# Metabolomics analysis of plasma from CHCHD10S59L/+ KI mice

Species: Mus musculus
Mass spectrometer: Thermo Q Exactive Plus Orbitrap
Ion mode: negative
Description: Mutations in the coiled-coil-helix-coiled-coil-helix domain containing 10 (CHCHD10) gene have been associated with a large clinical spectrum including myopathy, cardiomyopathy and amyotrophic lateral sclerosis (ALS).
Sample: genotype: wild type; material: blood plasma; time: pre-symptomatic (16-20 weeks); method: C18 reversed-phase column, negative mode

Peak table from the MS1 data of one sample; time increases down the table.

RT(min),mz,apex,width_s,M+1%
0.83,261.023,2.1e5,2,-
0.83,322.064,2.1e5,2,-
0.83,350.038,2.1e5,2,-
0.83,255.946,2.1e5,1,-
0.83,171.946,1.9e5,3,-
0.83,438.824,1.9e5,1,-
0.83,422.850,1.8e5,2,-
0.83,370.089,1.8e5,2,-
0.83,99.044,1.7e5,2,-
0.83,333.009,1.7e5,2,-
0.83,184.915,1.6e5,3,-
0.83,375.103,1.5e5,2,-
0.83,430.949,1.5e5,2,-
0.83,421.999,1.4e5,1,-
0.83,200.890,1.3e5,3,-
0.83,141.018,1.3e5,5,-
0.84,270.901,9.3e5,2,-
0.84,250.021,7.8e5,2,-
0.84,177.040,7.0e5,4,-
0.84,307.085,6.6e5,2,-
0.84,254.927,5.6e5,2,-
0.84,286.875,5.0e5,2,-
0.84,357.933,4.0e5,2,-
0.84,277.973,3.5e5,5,-
0.84,280.995,3.4e5,2,-
0.84,362.962,3.3e5,2,-
0.84,301.056,3.2e5,2,-
0.84,175.072,3.1e5,2,-
0.84,295.001,3.1e5,4,-
0.84,311.110,3.0e5,2,-
0.84,125.035,2.8e5,4,-
0.84,333.983,2.7e5,1,-
0.84,316.056,2.3e5,2,-
0.84,267.084,2.2e5,2,-
0.84,209.066,2.2e5,1,-
0.84,345.009,1.6e5,2,-
0.84,266.005,1.4e5,2,-
0.84,169.985,8.2e5,4,-
0.84,248.919,7.5e5,2,-
0.84,151.060,5.3e5,2,-
